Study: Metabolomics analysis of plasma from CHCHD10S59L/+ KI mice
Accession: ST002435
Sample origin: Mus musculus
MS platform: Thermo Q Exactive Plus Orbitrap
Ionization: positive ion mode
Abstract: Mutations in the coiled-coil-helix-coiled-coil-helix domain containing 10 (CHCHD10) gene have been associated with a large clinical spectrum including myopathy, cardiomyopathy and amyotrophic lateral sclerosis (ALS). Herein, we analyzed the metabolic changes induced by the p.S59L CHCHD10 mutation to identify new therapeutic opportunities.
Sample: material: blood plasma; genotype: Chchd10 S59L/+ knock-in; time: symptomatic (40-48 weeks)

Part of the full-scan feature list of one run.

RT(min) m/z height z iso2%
10.51 70.066 8.2e5 1 -
10.51 191.103 6.1e5 1 -
10.51 204.124 3.9e5 - -
10.51 197.090 8.8e5 1 -
10.51 60.045 4.2e5 - -
10.51 152.071 3.5e5 1 -
10.52 213.064 3.0e5 - -
10.53 74.097 9.9e5 - -
10.53 72.045 3.5e5 - -
10.53 496.341 1.4e6 1 -
10.53 650.369 5.4e5 1 10
10.53 576.331 4.7e5 - -
10.53 219.098 4.4e5 1 -
10.53 564.295 4.2e5 - -
10.53 524.373 3.5e5 1 -
10.54 145.106 3.7e5 - -
10.55 72.082 8.7e5 - -
10.57 590.311 1.2e6 1 -
10.59 518.326 3.5e5 1 -
10.59 508.305 1.6e6 1 -
10.59 522.357 3.4e5 - -
10.61 592.327 9.9e5 1 -
10.61 111.056 3.6e5 - -
10.61 160.134 3.2e5 - -
10.62 132.077 9.0e5 1 -
10.62 204.124 5.3e5 1 -
10.62 61.041 5.0e5 - -
10.63 190.119 4.6e5 1 -
10.63 129.066 4.3e5 1 -
10.64 130.050 6.0e5 - -
10.66 548.300 2.3e6 1 -
10.66 512.336 5.7e5 1 -
10.68 195.074 3.8e5 1 -
10.68 496.341 1.2e6 1 -
10.68 204.124 6.0e5 - -
10.68 524.373 3.6e5 - -
10.68 160.134 3.3e5 - -
10.69 102.056 7.5e5 - -
10.69 61.041 5.2e5 - -
10.71 590.310 1.2e6 1 -
10.71 130.050 7.9e5 - -
10.71 201.124 8.7e5 1 -
10.72 166.087 2.2e6 1 -
10.72 179.005 4.1e5 - -
10.73 132.077 1.5e6 1 -
10.73 114.067 6.4e5 - -
10.73 204.124 5.9e5 - -
10.73 61.041 5.7e5 - -
10.73 223.989 4.2e5 - -
10.73 160.134 4.0e5 - -
10.73 147.077 3.8e5 - -
10.73 81.045 3.5e5 - -
10.73 147.085 3.3e5 - -
10.74 566.310 1.3e6 1 -
10.75 496.341 8.7e5 - -
10.75 510.320 4.6e5 1 -
10.76 130.098 3.2e5 - -
10.76 114.056 7.2e5 1 -
10.76 534.320 5.1e5 - -
10.76 177.101 3.5e5 - -
10.76 70.066 1.6e6 1 -
10.76 133.098 3.0e5 - -
10.77 115.087 7.7e5 - -
10.77 141.066 3.6e5 - -
10.77 61.041 5.8e5 - -
10.78 554.337 1.4e6 - -
10.78 574.314 1.3e6 - -
10.78 147.113 3.0e5 - -
10.78 187.145 6.7e5 1 -
10.78 74.061 5.0e5 - -
10.79 590.287 6.8e5 1 8
10.79 450.226 3.9e5 1 -
10.79 575.317 3.7e5 - -
10.80 167.082 3.7e5 - -
10.80 138.055 1.6e6 1 -
10.80 132.077 1.5e6 - -
10.80 204.124 9.7e5 - -
10.80 223.989 7.3e5 - -
10.80 160.134 6.8e5 - -
10.80 303.885 4.4e5 - -
10.80 81.046 4.2e5 - -
10.80 186.957 3.0e5 - -
10.80 171.077 3.0e5 - -
10.81 496.341 1.5e6 1 -
10.81 61.041 4.8e5 - -
10.81 524.372 4.0e5 1 -
10.81 520.341 3.3e5 - -
10.83 694.432 3.6e5 - -
10.83 138.055 1.9e6 - -
10.83 132.077 1.4e6 - -
10.83 83.061 1.2e6 - -
10.83 158.118 9.5e5 - -
10.83 204.124 8.6e5 - -
10.83 114.067 8.2e5 - -
10.83 160.134 5.5e5 - -
10.83 303.885 4.5e5 - -
10.83 81.046 4.4e5 - -
10.83 170.118 3.4e5 - -
10.83 99.056 3.3e5 - -
10.83 129.066 3.2e5 - -
